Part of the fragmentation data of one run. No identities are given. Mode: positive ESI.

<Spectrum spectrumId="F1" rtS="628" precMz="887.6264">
<mz_array>883.5592 871.5582 707.4691 623.2840 610.2671 609.2612 608.2570 593.2555 592.2664 591.2552 590.2408 560.2385 559.2371 550.2587 549.2453 548.2343 532.2402 531.2376 499.1123 488.3261 476.2068 475.2050 448.2324 274.1604 254.2435 229.1109 224.1048 200.1516</mz_array>
<intensity_array>188 164 144 121 171 392 483 154 496 999 178 126 610 129 399 307 154 216 124 171 144 136 139 223 121 121 131 124</intensity_array>
</Spectrum>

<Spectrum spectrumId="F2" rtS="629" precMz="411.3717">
<mz_array>409.3490 409.2154 408.3708 408.3226 378.2766 370.2491 368.3483 344.2382 332.3893 330.2484 300.2047 279.0134 276.2246 267.1676 263.1233 253.1728 210.0560 201.0853 185.1176 168.9996 158.1878 147.1123 146.1580 135.1146 120.0881 100.1156 99.9822 99.0452</mz_array>
<intensity_array>999 566 506 590 530 542 554 481 518 493 493 469 493 493 481 566 554 602 542 554 518 542 506 686 469 518 542 493</intensity_array>
</Spectrum>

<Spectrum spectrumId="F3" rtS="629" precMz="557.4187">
<mz_array>555.3806 555.2675 554.8886 554.3620 553.9224 538.2037 358.3223 357.2720 352.8918 347.2224 323.2478 315.2012 315.1540 287.1634 280.1881 279.2295 276.1452 244.1475 231.1737 217.1265 216.1862 215.1428 195.0952 185.1311 181.0862 180.1234 133.0659 96.0926</mz_array>
<intensity_array>999 449 395 356 612 426 387 395 364 434 349 379 364 356 341 364 349 426 403 666 395 349 364 418 372 411 379 387</intensity_array>
</Spectrum>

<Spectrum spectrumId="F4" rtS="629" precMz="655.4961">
<mz_array>653.4397 641.4523 638.4631 638.3981 637.4385 613.4178 609.4150 587.4240 583.3807 554.3815 538.3930 503.2969 499.3438 481.3239 455.3421 441.2624 397.1320 391.2327 369.2427 364.2255 363.2125 345.2065 302.1977 260.1369 245.1474 207.0996 121.1050 107.0849</mz_array>
<intensity_array>999 155 237 191 116 173 137 123 175 173 139 196 155 300 271 171 193 137 189 116 152 116 130 127 216 171 132 114</intensity_array>
</Spectrum>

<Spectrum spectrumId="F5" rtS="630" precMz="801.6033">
<mz_array>799.5463 799.4944 799.3820 799.2184 756.5310 755.5390 705.5614 526.4351 443.2812 430.9126 413.2308 411.3362 381.2240 371.2531 349.0998 318.1738 313.1775 298.1943 293.1437 263.2201 257.1550 247.1262 245.1159 231.1351 229.1326 218.1306 217.1189 203.1057</mz_array>
<intensity_array>510 582 431 424 402 970 402 402 381 446 977 431 460 453 388 410 999 388 589 424 632 496 718 395 467 374 446 611</intensity_array>
</Spectrum>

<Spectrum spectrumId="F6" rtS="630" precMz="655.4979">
<mz_array>653.4367 609.4275 597.4297 587.4558 571.3679 567.3654 503.3099 499.3457 498.3391 487.4184 482.3270 481.3253 440.3256 400.2872 378.2611 369.2311 365.2267 350.1715 331.2267 315.2365 299.1952 290.0880 261.1787 235.1333 222.1227 221.1137 219.0604 217.1177</mz_array>
<intensity_array>999 281 214 222 262 274 254 614 230 285 519 912 210 246 206 258 198 214 301 321 210 274 274 281 198 194 194 198</intensity_array>
</Spectrum>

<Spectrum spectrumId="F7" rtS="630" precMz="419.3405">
<mz_array>417.4252 417.3178 417.2097 403.3990 379.2526 378.9697 359.2920 336.0896 333.1735 331.2618 303.2288 293.1808 275.1720 240.2449 226.9777 226.9538 224.1919 208.0733 207.1729 201.1586 189.1687 187.1049 172.1107 159.1178 156.0946 149.0192 121.0255 111.1154</mz_array>
<intensity_array>550 449 449 460 415 471 999 471 595 438 438 427 572 583 438 494 482 415 415 438 505 494 583 516 583 415 438 438</intensity_array>
</Spectrum>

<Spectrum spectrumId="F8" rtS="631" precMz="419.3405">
<mz_array>417.1566 383.2467 381.2856 360.2929 359.2906 358.1483 307.1891 303.2332 295.3037 291.2242 289.2136 271.1177 225.2177 224.2064 222.0541 207.1002 184.0762 179.0828 173.1353 159.1125 149.0178 147.1193 146.9841 125.0940 112.1203 109.1042 109.0668 99.0469</mz_array>
<intensity_array>500 464 476 535 892 440 512 583 523 512 476 464 452 476 535 999 595 476 440 428 464 535 607 476 476 523 428 523</intensity_array>
</Spectrum>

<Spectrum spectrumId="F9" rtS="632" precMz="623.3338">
<mz_array>621.3986 589.4003 553.3126 527.2078 512.3334 486.9036 471.2614 417.1664 413.1106 412.1176 411.1162 403.2064 363.2054 332.1868 331.1864 331.0983 313.1765 265.1443 245.1151 205.0838 201.0849 195.1131 194.1996 165.0870 161.0665 151.1170 133.1001 122.1005</mz_array>
<intensity_array>766 229 233 266 224 280 224 224 546 345 640 224 219 401 999 224 583 299 378 215 219 252 238 313 229 252 434 233</intensity_array>
</Spectrum>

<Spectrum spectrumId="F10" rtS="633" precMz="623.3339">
<mz_array>621.4103 620.4622 619.4260 581.4054 525.2067 485.3152 473.2986 442.2697 435.2122 419.1462 413.1098 412.1191 411.1142 401.2946 364.2264 335.1785 332.1888 331.1848 320.1738 314.1778 313.1748 313.0339 292.1997 280.0876 275.1966 235.1329 209.1394 140.9596</mz_array>
<intensity_array>707 336 217 284 245 280 197 197 233 273 407 229 620 229 209 387 273 999 253 316 450 217 197 221 280 201 237 197</intensity_array>
</Spectrum>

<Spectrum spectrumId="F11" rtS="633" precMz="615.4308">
<mz_array>613.4393 613.3383 612.4376 612.3624 611.9215 611.4051 557.3707 552.2945 482.2117 406.2734 338.2774 337.2685 319.2613 317.2930 295.2011 280.1211 279.1192 261.1531 245.0310 238.0471 209.1135 207.1009 205.0876 203.1872 174.0146 173.1328 146.0038 135.1214</mz_array>
<intensity_array>500 241 119 97 182 72 87 117 99 97 117 219 186 69 92 179 999 82 75 103 69 83 82 72 76 78 76 79</intensity_array>
</Spectrum>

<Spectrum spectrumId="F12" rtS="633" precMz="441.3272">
<mz_array>439.2864 439.2219 439.1332 438.5110 438.3650 438.2414 401.3304 371.2793 329.1745 289.1460 271.0981 231.0825 229.1262 227.1381 226.9624 200.9974 198.0488 197.1338 171.1144 165.1305 150.9776 106.0739</mz_array>
<intensity_array>999 525 360 381 412 258 608 443 432 391 443 381 463 525 649 494 515 412 432 566 412 546</intensity_array>
</Spectrum>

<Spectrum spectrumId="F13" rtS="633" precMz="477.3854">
<mz_array>475.3364 474.2343 473.3549 449.3290 436.3173 433.0725 419.2970 373.7107 362.3223 335.2322 316.1200 288.2008 287.2337 287.1988 285.1866 267.2354 263.1584 254.2924 251.0173 239.0399 179.0802 177.1254 172.1156 159.1223 139.0428 137.1298 137.0180 135.0774</mz_array>
<intensity_array>999 412 566 536 422 402 443 453 463 402 505 433 443 402 402 505 494 463 402 443 463 474 463 463 597 608 536 443</intensity_array>
</Spectrum>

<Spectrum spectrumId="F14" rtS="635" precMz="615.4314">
<mz_array>615.4360 613.4426 613.3390 612.4269 612.2758 611.9258 585.3635 576.9531 534.3455 517.3511 482.2382 423.2472 337.2734 333.2397 331.2358 319.2519 306.2192 291.2311 280.1241 279.1202 279.0462 257.1782 223.1291 216.9445 213.0866 195.1690 171.1145 132.9969</mz_array>
<intensity_array>159 837 406 213 80 228 112 90 114 162 90 85 316 146 98 104 130 91 242 999 96 80 85 82 80 80 87 98</intensity_array>
</Spectrum>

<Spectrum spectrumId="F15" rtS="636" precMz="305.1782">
<mz_array>303.2442 303.1620 303.1419 303.1055 277.2106 267.7236 265.2026 263.8916 259.1670 196.1262 185.1470 133.1046</mz_array>
<intensity_array>741 465 810 844 603 689 775 879 741 999 741 620</intensity_array>
</Spectrum>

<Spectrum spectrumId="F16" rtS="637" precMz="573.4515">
<mz_array>571.3923 557.4127 556.4034 555.3951 536.2031 528.3741 527.3668 526.3640 507.3456 497.3653 488.3462 487.3366 486.3640 485.3533 478.3252 447.3022 446.3348 445.3285 391.2817 365.2003 361.2345 349.2342 287.1609 279.1947 264.1971 263.1987 247.1252 207.1007</mz_array>
<intensity_array>999 183 208 484 299 312 986 487 190 203 609 834 398 213 185 601 200 180 256 185 279 178 193 241 190 632 180 200</intensity_array>
</Spectrum>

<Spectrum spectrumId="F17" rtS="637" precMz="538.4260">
<mz_array>536.5754 536.3566 536.3143 535.3807 535.2329 518.5773 501.3449 459.3355 400.1707 372.2114 360.8838 284.2863 268.9623 259.1636 247.9052 245.9038 231.1458 204.1015 201.0734 200.9493 166.9974 165.1304 165.0894 159.1199 151.0753 129.9889 109.1062 105.0657</mz_array>
<intensity_array>999 596 604 948 487 411 546 445 428 386 420 386 411 453 395 437 462 411 395 428 411 647 462 445 428 478 529 478</intensity_array>
</Spectrum>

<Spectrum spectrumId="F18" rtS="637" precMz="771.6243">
<mz_array>769.5532 769.4816 769.1989 768.5390 734.4810 611.4340 583.4623 515.3013 498.9027 430.9114 421.2264 409.2268 397.2232 393.2458 379.2090 355.2193 345.2037 343.1817 342.1799 327.2273 275.1169 273.1431 261.1438 257.1118 233.1115 229.1154 226.9497 177.0872</mz_array>
<intensity_array>999 246 238 293 312 222 308 215 265 301 265 265 254 219 222 219 312 301 304 293 277 316 394 254 382 312 343 476</intensity_array>
</Spectrum>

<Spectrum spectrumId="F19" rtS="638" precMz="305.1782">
<mz_array>303.2269 303.1924 303.1362 303.1107 275.2027 239.1720 227.9406 165.0894 151.1144 142.0793 139.1436 104.0096</mz_array>
<intensity_array>752 999 257 409 438 409 476 400 476 409 352 542</intensity_array>
</Spectrum>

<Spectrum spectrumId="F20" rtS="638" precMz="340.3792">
<mz_array>338.3415 285.2435 270.0143 236.1163 210.2285 202.8694 183.1214 175.1496 174.1107 172.1154 163.1492 121.0974 109.1000</mz_array>
<intensity_array>630 868 912 999 934 955 847 999 847 782 890 890 890</intensity_array>
</Spectrum>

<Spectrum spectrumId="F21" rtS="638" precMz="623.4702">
<mz_array>621.4229 621.3859 581.3680 538.3500 537.3602 513.3471 497.3467 496.3509 481.3069 473.3240 456.3159 335.1834 334.2050 333.2022 331.2293 329.2087 317.2039 316.1920 315.1922 313.2159 287.1588 247.1282 246.1604 235.1260 219.1368 219.0985 207.0979 161.0894</mz_array>
<intensity_array>278 287 160 248 368 169 246 231 203 158 152 165 231 999 250 178 197 193 342 447 261 233 267 184 182 165 225 180</intensity_array>
</Spectrum>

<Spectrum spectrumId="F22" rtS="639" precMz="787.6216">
<mz_array>785.5508 785.4680 785.4081 753.5653 571.3891 570.3715 445.2557 409.2396 399.2125 398.2270 389.2986 360.2345 357.2001 325.2185 277.1425 277.1165 260.1075 257.1508 247.1260 246.1509 245.1518 245.1215 244.1379 229.1174 209.0766 191.1005 161.0578 125.0696</mz_array>
<intensity_array>999 340 260 701 294 327 302 243 273 348 294 264 281 344 453 491 361 252 336 311 285 403 239 478 520 269 369 260</intensity_array>
</Spectrum>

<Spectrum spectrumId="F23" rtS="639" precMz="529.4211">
<mz_array>527.3746 527.2205 497.4253 465.3616 464.3275 389.3098 387.2901 382.2737 361.3421 343.2527 315.1868 311.1893 263.0553 252.8877 237.1421 234.1185 231.1674 226.9511 221.1211 215.0025 198.1328 195.1077 187.1103 167.9886 161.0995 147.0780 132.0896 119.0760</mz_array>
<intensity_array>999 257 268 251 240 303 286 234 240 257 634 251 268 291 291 286 263 251 280 263 251 286 251 291 354 263 297 234</intensity_array>
</Spectrum>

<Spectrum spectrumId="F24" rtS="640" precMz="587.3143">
<mz_array>585.3859 585.2759 584.3785 569.2642 567.2663 551.3815 498.3021 482.3104 375.2366 318.9975 316.9966 306.9963 304.9969 287.9911 274.9933 256.9773 245.9595 244.9594 242.9612 231.9869 230.9812 229.9871 228.9825 226.9652 180.0692 179.0676 176.9718 174.9749</mz_array>
<intensity_array>33 999 81 43 43 69 21 61 23 43 28 30 32 27 24 29 30 183 200 31 174 34 258 30 24 105 42 42</intensity_array>
</Spectrum>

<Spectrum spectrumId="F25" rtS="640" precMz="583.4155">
<mz_array>581.4056 569.2632 567.2645 551.3810 550.3757 515.3074 514.3085 497.2962 483.3198 482.3097 481.3057 317.0002 287.9940 269.1894 257.9846 256.9763 245.9620 244.9601 242.9619 230.9812 229.9837 228.9827 226.9661 213.9598 179.0649 176.9724 174.9749 96.0586</mz_array>
<intensity_array>104 104 133 174 338 75 124 78 83 290 470 178 91 81 118 104 67 557 999 463 92 914 100 67 252 138 241 109</intensity_array>
</Spectrum>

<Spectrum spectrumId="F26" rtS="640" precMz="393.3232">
<mz_array>391.3594 391.3092 391.1804 391.1505 390.4381 361.2026 351.2227 319.0893 300.0497 287.1400 276.0263 268.0272 259.2253 256.9717 241.1621 226.9549 205.1270 195.1163 180.1074 175.1106 172.1108 149.1349 135.0546 133.1073 122.0326</mz_array>
<intensity_array>634 999 729 809 571 571 729 634 713 682 745 555 713 650 555 872 587 841 634 698 761 571 650 761 777</intensity_array>
</Spectrum>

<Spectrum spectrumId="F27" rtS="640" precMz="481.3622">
<mz_array>479.4286 479.3470 444.3090 442.2998 442.1493 441.2970 440.1960 440.1568 412.3477 392.3162 386.2417 347.2543 347.1765 320.0060 318.0082 299.9980 256.0737 242.2871 237.1212 214.0642 207.0931 204.0924 185.0987 172.1117 171.0416 168.0283 167.1086 144.0484</mz_array>
<intensity_array>55 101 63 185 60 999 56 80 98 56 67 53 57 90 78 156 58 107 54 60 55 62 56 109 100 56 54 62</intensity_array>
</Spectrum>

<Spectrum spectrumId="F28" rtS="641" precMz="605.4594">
<mz_array>603.4620 603.4062 603.3677 603.2484 602.4431 602.4304 602.2556 528.4923 527.3600 503.3333 492.5421 469.9199 415.2780 365.1817 364.1568 363.1564 311.2635 304.1661 279.2529 245.9670 235.1212 225.1317 203.1451 175.1238 140.1130 137.0950 135.0828 104.0526</mz_array>
<intensity_array>138 392 330 999 239 201 181 126 196 159 126 171 128 133 362 911 151 123 138 131 123 126 128 126 141 128 128 141</intensity_array>
</Spectrum>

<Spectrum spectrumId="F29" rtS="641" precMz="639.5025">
<mz_array>637.4463 637.3922 637.1452 623.4273 555.3591 513.2984 495.3021 474.1747 470.3039 441.3110 439.2039 429.2576 389.3339 389.2514 348.2183 347.2184 332.2324 331.2201 323.2659 287.0793 278.0901 273.1868 228.9561 207.0974 203.1451 182.0463 158.9949 105.0681</mz_array>
<intensity_array>766 353 281 281 885 299 311 413 287 365 496 281 323 287 407 407 359 999 299 305 311 299 311 383 305 287 311 293</intensity_array>
</Spectrum>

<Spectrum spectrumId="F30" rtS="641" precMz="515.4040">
<mz_array>513.3525 512.8344 507.3776 475.3279 469.3072 455.3020 441.3376 441.2927 433.3176 406.3664 357.3551 333.2462 325.2104 324.8922 319.1816 304.1957 303.1925 242.9238 241.2207 235.1311 221.1183 217.1646 213.1246 203.1039 175.0763 161.0895 129.0674 109.1002</mz_array>
<intensity_array>349 193 171 197 175 171 175 234 171 167 175 167 375 171 212 308 999 171 160 182 193 186 160 564 178 156 156 160</intensity_array>
</Spectrum>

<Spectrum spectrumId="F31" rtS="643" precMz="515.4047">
<mz_array>513.4111 513.3539 512.8291 512.3486 512.2930 492.3335 477.3208 441.2969 337.2759 333.2401 327.3212 315.1819 311.8318 309.2366 304.1943 303.1920 301.1762 299.2326 277.2074 275.2756 233.1048 226.9519 217.0851 204.1160 203.1026 181.1207 156.1365 145.0986</mz_array>
<intensity_array>531 736 178 360 174 166 221 314 213 174 201 166 201 174 271 999 201 186 205 182 170 170 201 228 569 182 457 182</intensity_array>
</Spectrum>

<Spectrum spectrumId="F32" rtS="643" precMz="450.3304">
<mz_array>448.3373 448.2540 447.3280 447.2265 419.3174 416.5061 413.2550 411.3356 408.3219 407.3412 405.3033 401.3703 383.2863 325.2183 319.2238 315.1618 296.1011 283.1235 239.1538 212.1148 207.1353 171.0754</mz_array>
<intensity_array>999 101 131 101 103 117 123 90 120 103 131 128 90 112 90 174 95 103 153 237 142 98</intensity_array>
</Spectrum>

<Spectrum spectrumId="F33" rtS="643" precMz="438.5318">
<mz_array>436.3456 423.2552 406.4380 400.3463 398.9617 398.2509 395.7123 371.1634 339.2195 315.1561 306.8962 291.2208 277.1792 270.9802 265.7216 244.0749 234.0477 214.2530 208.0701 185.8898 179.1069 147.0831</mz_array>
<intensity_array>605 473 592 631 644 381 552 381 552 999 460 513 657 473 526 460 565 539 500 592 697 592</intensity_array>
</Spectrum>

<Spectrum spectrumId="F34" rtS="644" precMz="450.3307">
<mz_array>448.3374 448.2646 447.1082 445.5069 432.0255 418.3644 385.1740 324.8093 319.2381 314.8263 307.8210 298.3417 269.1846 261.1799 257.2771 253.1503 233.9565 179.1016 176.9348 174.1293 169.9606 164.0837 156.1417 151.1146 150.0523 149.1297 110.0188</mz_array>
<intensity_array>999 248 186 217 298 242 223 242 273 279 279 285 279 242 447 298 242 254 217 236 279 267 261 323 273 254 217</intensity_array>
</Spectrum>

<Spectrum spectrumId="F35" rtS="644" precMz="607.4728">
<mz_array>605.4321 605.2748 604.4529 604.4019 593.4057 592.4049 561.3895 528.3828 527.3702 495.4163 489.3266 472.3324 470.8859 447.3200 364.2228 338.2657 331.2261 317.2074 315.1983 313.2072 300.2009 281.1896 277.1544 223.1306 198.0542 183.1028 173.0726 105.0697</mz_array>
<intensity_array>949 233 312 391 237 254 241 258 225 220 266 241 204 208 204 204 408 999 350 200 204 291 216 391 225 233 200 216</intensity_array>
</Spectrum>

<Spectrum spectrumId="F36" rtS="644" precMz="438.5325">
<mz_array>436.3567 429.3409 400.3358 399.3197 398.2501 396.3505 371.1631 334.4130 315.1553 306.1542 303.2638 288.8517 278.7408 277.1909 273.9763 254.8822 247.1290 242.2770 235.1336 233.2173 227.1304 214.2467 197.0751 180.1151 167.1082 163.1494 123.1164 121.0998</mz_array>
<intensity_array>571 999 514 885 628 528 585 728 500 699 500 542 628 557 542 699 571 542 628 557 771 614 500 571 742 542 642 671</intensity_array>
</Spectrum>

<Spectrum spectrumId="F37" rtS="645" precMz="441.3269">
<mz_array>439.5046 439.2881 439.1255 438.7700 438.5038 438.2386 438.1506 437.9241 437.2705 425.2973 399.2476 371.1735 362.3375 355.4235 353.7782 317.8957 316.1577 315.1521 311.2983 306.9001 301.9831 242.1891 226.9537 217.1001 214.2475 183.1327 172.1237 121.0977</mz_array>
<intensity_array>613 51 49 64 999 57 53 46 52 46 49 55 53 63 56 50 106 86 49 56 49 50 49 48 55 63 46 56</intensity_array>
</Spectrum>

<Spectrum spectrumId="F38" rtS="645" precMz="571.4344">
<mz_array>569.4541 569.3799 569.3192 568.3980 527.3670 503.3744 501.3542 499.3227 466.3309 445.3268 438.9367 369.2502 363.2591 360.2225 359.2150 342.2544 334.1952 332.2006 313.1762 289.1774 282.1669 272.1711 271.1378 263.1975 263.1567 251.1596 196.1322 187.0614</mz_array>
<intensity_array>999 532 815 148 146 118 179 179 403 125 120 118 120 129 181 120 122 122 122 191 134 160 118 125 184 118 122 118</intensity_array>
</Spectrum>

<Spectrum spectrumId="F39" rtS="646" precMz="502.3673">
<mz_array>500.5261 500.3693 499.3727 460.4890 457.3554 381.0724 374.2501 360.2498 329.2364 321.2342 319.2219 314.2152 313.2112 271.2034 235.1299 228.9536 226.9512 213.1095 212.1096 209.0850 203.1819 203.1045 191.1446 175.0145 172.0480 111.0441 105.0700 95.0888</mz_array>
<intensity_array>86 110 113 98 103 89 87 84 115 91 105 168 999 82 278 99 86 84 302 82 84 437 117 87 87 93 86 86</intensity_array>
</Spectrum>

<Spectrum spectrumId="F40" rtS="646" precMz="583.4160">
<mz_array>581.4011 581.3589 581.3181 580.3443 551.3809 550.3802 517.4146 514.3122 499.2232 483.3190 482.3065 481.3086 439.0368 385.3033 293.1334 257.9833 257.1752 239.0341 225.1554 205.1183 177.1283 173.1304 173.0806 167.0647 162.0482 161.0553 158.9646 135.1152</mz_array>
<intensity_array>481 313 175 232 692 746 144 156 150 226 397 999 141 141 202 193 141 180 150 141 196 141 162 150 150 316 144 141</intensity_array>
</Spectrum>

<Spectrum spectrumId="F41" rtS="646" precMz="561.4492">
<mz_array>559.4263 559.3922 559.3332 559.2917 558.3823 490.3181 428.3028 396.2289 361.2288 353.2642 350.2281 349.2345 341.1434 309.6712 292.9593 274.0623 253.0441 249.1490 247.1324 245.1563 233.1143 232.1399 223.1279 217.1239 209.1138 207.0697 150.0988 115.0261</mz_array>
<intensity_array>843 999 236 236 309 163 160 236 173 156 170 389 177 198 229 156 316 156 177 170 243 180 160 184 156 153 153 170</intensity_array>
</Spectrum>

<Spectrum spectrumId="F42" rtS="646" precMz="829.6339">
<mz_array>828.0850 827.5371 827.0850 826.5626 826.0885 588.3291 495.3548 487.2715 469.3804 454.2211 439.1369 413.2584 411.3361 403.2111 392.3277 387.2096 319.1993 310.1967 309.1811 299.9944 289.1633 287.1615 266.1601 258.1560 245.1528 234.1942 219.0968 145.0988</mz_array>
<intensity_array>366 492 999 434 455 267 256 398 324 251 262 267 251 256 272 408 282 330 277 267 298 711 267 272 303 298 973 256</intensity_array>
</Spectrum>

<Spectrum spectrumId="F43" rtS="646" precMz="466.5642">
<mz_array>464.2720 463.3560 463.3024 438.2990 437.2830 432.1087 423.3172 344.7996 302.9254 267.0927 266.0984 265.9653 264.1670 247.9183 242.2847 228.9067 227.1066 215.9521 215.0815 211.0060 198.0880 187.0370 173.0571 167.0261 166.0450 149.0230 141.0686 127.1485</mz_array>
<intensity_array>363 495 694 487 388 380 396 396 396 479 322 479 429 363 314 372 363 355 347 462 330 372 380 446 322 999 495 396</intensity_array>
</Spectrum>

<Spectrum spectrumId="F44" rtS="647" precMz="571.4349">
<mz_array>569.4553 569.3802 569.2961 553.3981 525.3669 502.3401 501.3506 500.3185 467.3341 466.3355 394.1829 387.2451 360.2215 359.2199 342.2096 339.1322 333.1865 315.1943 313.1694 291.1655 289.2025 289.1759 277.1351 275.1624 272.1703 244.0885 175.0711 155.9903</mz_array>
<intensity_array>566 999 449 86 102 115 95 101 142 178 89 161 208 333 88 86 151 115 85 83 194 167 150 147 81 85 86 92</intensity_array>
</Spectrum>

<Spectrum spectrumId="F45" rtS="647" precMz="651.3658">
<mz_array>649.7507 649.4377 649.3223 648.4584 647.4642 637.4644 609.3730 525.3716 441.1423 439.1458 360.2221 359.2184 347.2135 345.2434 341.2057 341.0768 324.2435 275.0518 261.1428 258.1466 247.1295 232.1370 209.1283 207.0968 184.1387 177.1337 173.1331 138.1060</mz_array>
<intensity_array>173 285 148 187 196 280 168 146 610 367 350 999 187 185 753 154 146 182 148 146 201 154 179 224 148 196 151 165</intensity_array>
</Spectrum>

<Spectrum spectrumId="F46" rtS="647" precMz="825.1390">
<mz_array>823.5394 823.3730 823.0851 822.0923 821.5872 821.5204 821.0998 761.4024 743.4477 583.2094 558.0569 548.9922 489.0590 487.2649 390.2415 387.2153 385.2840 362.9218 361.1937 335.1747 288.1627 257.1467 249.1610 243.1375 219.0959 176.9721 166.1349 133.1050</mz_array>
<intensity_array>134 175 999 263 125 123 234 107 111 107 107 169 101 183 103 107 109 107 101 113 129 99 111 107 136 142 132 113</intensity_array>
</Spectrum>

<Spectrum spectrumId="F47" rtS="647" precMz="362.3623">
<mz_array>360.3230 360.2418 343.2200 325.8797 323.1872 321.2545 316.8607 310.1304 297.2398 292.9595 277.1848 276.1189 274.2832 263.1266 245.2278 237.2224 236.1385 226.9519 187.0068 184.1198 158.9638 145.0222</mz_array>
<intensity_array>593 381 364 296 322 440 390 406 313 330 491 322 305 322 356 305 322 999 364 339 678 415</intensity_array>
</Spectrum>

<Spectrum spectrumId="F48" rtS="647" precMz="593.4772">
<mz_array>591.4086 590.4009 575.4308 519.3537 494.0136 487.3264 482.3260 473.3343 450.3362 449.3238 433.3262 423.2957 421.2867 397.2290 383.2320 379.2430 366.2327 307.2242 291.1891 235.1247 233.1175 219.1312 211.0572 198.0475 161.0972 139.0385 115.0774 115.0518</mz_array>
<intensity_array>446 287 404 319 319 282 367 308 516 282 399 446 505 303 372 399 404 351 468 420 298 292 999 425 287 510 298 335</intensity_array>
</Spectrum>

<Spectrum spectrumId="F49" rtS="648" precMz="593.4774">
<mz_array>591.4022 590.4490 590.3973 575.4366 467.3404 450.3137 449.3273 423.3012 388.2473 383.2187 379.2487 366.2318 349.2677 323.1768 295.1452 291.1097 257.1853 254.2796 223.1316 212.0629 211.0572 205.1159 198.0487 184.1389 173.0784 171.1358 143.0852 138.0275</mz_array>
<intensity_array>487 229 373 351 220 220 538 233 220 335 644 229 250 250 241 246 254 368 279 428 999 313 322 246 233 220 258 377</intensity_array>
</Spectrum>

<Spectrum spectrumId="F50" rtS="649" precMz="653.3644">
<mz_array>651.4521 651.3234 650.4192 599.4464 568.3347 526.3510 515.3998 503.2983 459.3289 442.1607 441.1435 439.1436 431.1998 425.1257 360.2216 359.2191 349.2379 343.0692 342.2092 341.2089 323.2233 305.1704 261.1451 251.1254 187.1407 158.9725 148.0869 147.1005</mz_array>
<intensity_array>290 999 184 126 126 196 150 172 126 189 254 563 126 128 247 532 131 227 186 196 128 131 167 131 140 133 140 133</intensity_array>
</Spectrum>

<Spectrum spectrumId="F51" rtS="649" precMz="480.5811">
<mz_array>477.3047 468.3191 443.3200 442.3023 441.2980 437.3440 435.3798 328.0073 320.0609 320.0040 319.0115 318.0079 301.9975 299.9935 283.1110 243.2845 243.0576 225.0901 210.0650 204.0825 201.0560 189.0612 174.9423 172.1159 149.1302 133.1028 133.0822 116.0574</mz_array>
<intensity_array>161 171 119 285 999 127 119 119 112 136 134 171 183 129 107 124 105 119 100 117 190 134 144 217 100 129 115 158</intensity_array>
</Spectrum>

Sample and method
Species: Cyanobacteria
MS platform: maXis
Preparation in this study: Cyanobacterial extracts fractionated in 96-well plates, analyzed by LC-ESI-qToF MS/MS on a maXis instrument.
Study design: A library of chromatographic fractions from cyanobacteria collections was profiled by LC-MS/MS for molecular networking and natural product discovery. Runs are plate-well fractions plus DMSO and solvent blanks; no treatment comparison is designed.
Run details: method: LC-ESI-qToF MS/MS, maXis
Dataset: Cyanobacteria
MassIVE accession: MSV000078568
